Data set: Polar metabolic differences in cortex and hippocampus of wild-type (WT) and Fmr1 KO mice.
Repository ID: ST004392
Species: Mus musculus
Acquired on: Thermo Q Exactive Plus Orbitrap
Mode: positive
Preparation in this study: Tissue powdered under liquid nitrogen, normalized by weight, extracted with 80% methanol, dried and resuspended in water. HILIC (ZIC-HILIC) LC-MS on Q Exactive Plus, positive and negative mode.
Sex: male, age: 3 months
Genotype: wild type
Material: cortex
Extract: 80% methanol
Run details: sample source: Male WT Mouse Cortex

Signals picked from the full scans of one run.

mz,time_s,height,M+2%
171.138,424,1.1e5,-
134.081,425,5.8e5,-
226.045,425,5.1e5,-
230.158,425,4.7e5,-
118.065,425,3.9e5,-
243.095,425,2.9e5,-
279.101,425,1.9e5,-
214.099,425,1.2e5,-
115.050,425,1.2e5,-
141.139,425,9.8e4,-
213.094,425,8.4e4,-
100.076,427,6.2e5,-
652.387,427,4.7e5,-
681.994,427,4.5e5,-
778.156,427,1.6e5,-
372.083,427,1.5e5,-
175.058,428,6.5e5,-
124.048,428,2.3e5,-
205.086,428,1.6e5,-
156.077,428,1.2e5,-
232.042,428,1.2e5,-
104.107,429,5.3e5,-
350.101,429,3.9e5,-
137.060,429,1.8e5,-
119.086,431,6.4e5,-
122.081,431,5.2e5,-
86.061,431,4.9e5,-
386.132,431,4.2e5,-
689.047,431,2.6e5,-
193.095,431,1.2e5,-
85.029,432,2.0e5,-
407.110,432,1.7e5,-
97.992,432,1.1e5,-
197.090,434,5.7e5,-
829.963,434,2.6e5,-
233.063,434,2.5e5,-
115.087,434,1.7e5,-
357.213,434,1.6e5,-
387.124,434,1.4e5,-
96.045,434,1.3e5,-
213.063,434,1.3e5,-
249.108,434,1.2e5,-
147.115,435,4.4e5,-
865.060,435,3.4e5,-
246.145,435,3.2e5,-
596.216,435,2.7e5,-
103.039,437,6.8e5,-
307.095,437,2.4e5,-
248.124,437,1.3e5,-
239.149,437,1.2e5,-
100.112,438,6.5e5,-
162.098,438,6.1e5,-
162.129,438,3.6e5,-
123.041,438,3.6e5,-
244.129,438,3.2e5,-
902.714,438,2.6e5,-
243.109,438,2.3e5,-
146.124,439,5.1e5,-
943.838,439,4.1e5,-
943.701,439,3.9e5,-
688.892,439,2.3e5,-
146.136,439,1.6e5,-
246.181,439,1.4e5,-
237.163,439,1.4e5,-
276.066,439,1.2e5,-
618.058,439,1.1e5,-
274.187,441,4.5e5,-
163.113,441,4.4e5,-
146.112,441,4.3e5,-
144.102,441,4.3e5,-
203.139,441,3.7e5,-
903.626,441,3.5e5,-
162.148,441,2.4e5,-
188.035,441,2.4e5,-
911.950,441,2.2e5,-
149.027,442,2.7e5,-
652.169,442,1.3e5,-
269.211,442,1.2e5,-
902.803,444,5.0e5,-
146.125,444,2.6e5,-
943.656,444,2.2e5,-
156.102,444,1.3e5,-
596.077,445,4.5e5,-
112.076,445,4.1e5,-
247.129,445,2.5e5,-
902.759,445,2.1e5,-
902.845,445,2.0e5,-
472.240,445,1.9e5,-
502.512,445,1.3e5,-
279.118,447,3.9e5,-
203.053,447,2.9e5,-
902.020,447,2.0e5,-
669.347,447,1.5e5,-
163.053,447,1.5e5,-
150.027,447,1.3e5,-
129.066,447,1.2e5,-
798.787,447,1.1e5,-
205.086,447,8.0e4,-
241.154,448,5.9e5,-
104.107,448,5.4e5,-
138.055,448,5.3e5,-
144.982,448,4.4e5,-
279.093,448,2.5e5,-
200.201,448,1.1e5,-
111.056,448,1.0e5,-
166.086,448,8.9e4,-
417.376,448,8.5e4,-
213.094,448,8.0e4,-
203.103,450,3.4e5,-
162.076,450,2.2e5,-
284.197,450,1.6e5,-
988.495,450,1.2e5,-
334.139,450,1.1e5,-
291.021,450,9.2e4,-
344.091,451,5.1e5,-
262.128,451,5.0e5,-
95.061,451,1.3e5,-
155.011,451,1.1e5,-
292.115,451,1.1e5,-
168.077,452,6.4e5,-
173.021,452,2.6e5,-
194.085,452,2.2e5,-
798.749,452,1.9e5,-
332.075,452,1.7e5,-
340.198,452,1.6e5,-
285.013,452,1.6e5,-
97.992,452,8.7e4,-
360.140,452,8.4e4,-
406.132,454,5.0e5,-
902.670,454,1.9e5,-
127.050,454,1.8e5,-
441.155,454,1.7e5,-
270.119,454,1.5e5,-
669.681,454,1.5e5,-
204.098,454,1.2e5,-
330.129,454,1.1e5,-
179.049,454,1.1e5,-
298.097,454,8.8e4,-
238.972,454,8.4e4,-
358.171,454,7.1e4,-
308.091,455,4.9e5,-
322.107,455,4.7e5,-
291.155,455,3.5e5,-
278.993,455,2.5e5,-
429.208,455,2.2e5,-
300.975,455,1.6e5,-
244.980,455,1.5e5,-
865.100,455,1.5e5,-
389.104,455,1.4e5,-
172.116,455,1.2e5,-
140.011,455,1.0e5,-
147.076,455,1.0e5,-
395.159,455,9.9e4,-
183.005,455,9.4e4,-
230.027,455,7.7e4,-
140.995,457,4.5e5,-
192.050,457,2.5e5,-
372.083,457,2.1e5,-
384.150,457,1.6e5,-
400.132,457,1.4e5,-
246.074,457,1.2e5,-
214.099,457,1.2e5,-
255.107,457,1.1e5,-
297.671,457,8.0e4,-
122.027,457,7.4e4,-
350.101,458,3.4e5,-
293.063,458,2.5e5,-
234.108,458,1.3e5,-
422.106,458,1.3e5,-
606.654,460,4.8e5,-
263.074,460,2.4e5,-
275.135,460,2.1e5,-
902.845,460,2.0e5,-
130.050,460,1.8e5,-
192.087,460,8.2e4,-
362.101,461,6.2e5,-
402.094,461,4.4e5,-
681.995,461,2.0e5,-
129.055,461,1.8e5,-
378.150,461,1.3e5,-
351.158,461,1.1e5,-
236.113,461,1.1e5,-
212.085,461,9.8e4,-
89.060,461,7.7e4,-
314.084,463,2.8e5,-
82.014,463,2.0e5,-
205.118,463,1.7e5,-
943.747,463,1.2e5,-
233.149,463,1.1e5,-
909.475,463,9.9e4,-
689.048,464,6.0e5,-
349.117,464,5.3e5,-
176.128,464,2.6e5,-
607.323,464,2.4e5,-
187.108,464,2.1e5,-
260.172,464,1.2e5,-
688.114,465,3.6e5,-
247.140,465,2.4e5,-
689.356,465,2.2e5,-
128.071,465,2.2e5,-
688.816,465,2.0e5,-
156.065,465,1.3e5,-
174.076,467,5.0e5,-
296.066,467,3.5e5,-
114.055,467,2.8e5,-
276.191,467,2.7e5,-
688.970,468,6.3e5,-
290.134,468,4.0e5,-
746.468,468,4.0e5,-
688.893,468,3.9e5,-
689.279,468,2.8e5,-
74.014,468,2.3e5,-
689.123,470,6.1e5,-
361.087,470,4.0e5,-
384.564,470,1.3e5,-
258.132,471,5.9e5,-
256.081,471,1.9e5,-
746.549,473,5.6e5,-
325.056,473,3.8e5,-
265.085,474,3.7e5,-
605.172,475,4.4e5,-
258.136,477,6.3e5,-
426.047,477,5.0e5,-
258.066,478,4.8e5,-
258.156,478,4.6e5,-
542.068,478,3.9e5,-
516.216,478,3.8e5,-
283.110,478,3.2e5,-
307.083,480,4.1e5,-
258.243,480,2.8e5,-
249.155,483,5.7e5,-
73.790,483,1.9e5,-
135.084,485,5.0e5,-
265.151,487,4.9e5,-
136.048,492,6.1e5,-
87.079,492,5.5e5,-
72.056,492,5.3e5,-
741.276,492,5.0e5,-
154.059,495,6.8e5,-
428.036,498,3.1e5,-
370.052,500,3.9e5,-
262.148,500,3.6e5,-
169.058,501,4.5e5,-
73.790,501,1.9e5,-
130.034,505,3.4e5,-
189.123,508,5.2e5,-
507.120,508,3.6e5,-
897.160,508,3.2e5,-
189.018,508,2.4e5,-
647.134,509,6.5e5,-
171.076,509,6.1e5,-
120.066,509,5.7e5,-
272.091,509,5.3e5,-
126.015,509,5.0e5,-
112.040,509,2.7e5,-
167.048,511,5.8e5,-
397.105,511,3.7e5,-
126.029,511,3.4e5,-
126.007,511,2.9e5,-
878.107,511,2.5e5,-
95.013,511,2.5e5,-
160.108,511,2.1e5,-
773.075,511,2.1e5,-
147.084,512,5.3e5,-
367.149,512,5.2e5,-
876.107,512,4.7e5,-
538.780,512,3.4e5,-
772.147,512,3.4e5,-
718.039,512,2.7e5,-
192.050,512,1.3e5,-
85.042,514,1.9e5,-
683.134,515,6.8e5,-
479.114,515,5.0e5,-
378.046,515,2.8e5,-
130.065,515,2.7e5,-
126.036,516,4.5e5,-
604.128,516,4.2e5,-
126.031,516,3.2e5,-
290.080,516,2.8e5,-
278.124,516,2.3e5,-
202.071,518,5.8e5,-
425.044,518,3.4e5,-
110.007,518,2.0e5,-
177.039,518,1.8e5,-
148.004,519,6.3e5,-
308.109,519,4.6e5,-
273.075,519,4.1e5,-
172.060,519,3.7e5,-
648.117,519,3.7e5,-
433.105,519,2.2e5,-
116.017,519,1.2e5,-
162.022,521,5.2e5,-
229.085,521,3.9e5,-
184.099,521,3.6e5,-
808.147,521,2.2e5,-
256.093,521,1.7e5,-
291.064,522,2.9e5,-
86.063,522,2.5e5,-
308.114,522,2.1e5,-
228.111,522,2.0e5,-
181.108,522,1.8e5,-
76.022,524,2.8e5,-
210.087,525,5.0e5,-
298.097,525,4.9e5,-
86.063,525,4.1e5,-
89.049,525,3.4e5,-
443.134,525,2.6e5,-
79.042,526,5.7e5,-
311.090,526,4.1e5,-
129.139,526,1.9e5,-
266.123,526,1.8e5,-
219.097,526,1.5e5,-
309.129,526,1.4e5,-
77.022,526,1.4e5,-
146.165,528,6.8e5,-
814.324,528,5.2e5,-
384.114,528,4.9e5,-
184.101,528,4.8e5,-
308.072,528,4.1e5,-
102.092,528,2.0e5,-
91.029,528,1.6e5,-
142.032,528,1.6e5,-
100.076,528,8.8e4,-
315.142,529,3.2e5,-
128.071,529,2.9e5,-
183.991,529,2.1e5,-
615.174,529,1.6e5,-
330.073,531,6.8e5,-
148.052,531,4.0e5,-
70.037,531,2.9e5,-
104.064,531,2.0e5,-
523.146,531,2.0e5,-
735.119,531,1.6e5,-
184.087,532,4.9e5,-
491.157,532,3.1e5,-
76.022,532,1.4e5,-
101.060,533,1.4e5,-
130.045,535,5.5e5,-
746.383,535,3.6e5,-
427.105,535,2.8e5,-
399.129,535,2.1e5,-
356.032,535,2.1e5,-
264.047,535,1.9e5,-
195.003,535,1.7e5,-
206.055,536,5.9e5,-
611.102,536,4.7e5,-
130.056,536,3.7e5,-
168.043,536,3.4e5,-
249.108,536,2.0e5,-
112.112,536,1.8e5,-
150.076,536,1.3e5,-
70.029,538,5.6e5,-
148.047,538,3.3e5,-
424.195,538,2.6e5,-
238.045,538,2.5e5,-
428.021,538,1.7e5,-
130.060,538,1.3e5,-
85.029,539,6.9e5,-
130.045,539,5.9e5,-
184.056,539,4.9e5,-
178.059,539,3.8e5,-
183.993,539,3.3e5,-
136.049,539,3.1e5,-
76.040,539,2.6e5,-
252.108,539,2.1e5,-
130.055,540,5.2e5,-
166.063,540,3.3e5,-
688.969,540,2.8e5,-
284.053,540,2.3e5,-
85.042,540,2.2e5,-
388.342,540,1.8e5,-
114.055,540,1.7e5,-
107.049,540,1.5e5,-
177.052,540,1.4e5,-
132.057,540,1.3e5,-
98.024,542,3.2e5,-
242.126,542,2.7e5,-
218.113,542,2.3e5,-
70.066,542,1.8e5,-
285.119,542,1.5e5,-
148.041,543,3.9e5,-
203.048,543,3.9e5,-
345.105,543,2.0e5,-
111.056,543,1.5e5,-
111.069,543,1.5e5,-
157.074,545,4.3e5,-
336.140,545,2.7e5,-
688.893,545,2.6e5,-
113.071,546,5.9e5,-
93.045,546,4.6e5,-
98.060,546,3.5e5,-
755.140,546,2.8e5,-
259.190,546,1.9e5,-
472.096,546,1.8e5,-
224.103,547,6.9e5,-
116.071,547,6.9e5,-
83.061,547,6.4e5,-
95.061,547,4.2e5,-
115.087,547,2.5e5,-
134.050,547,2.4e5,-
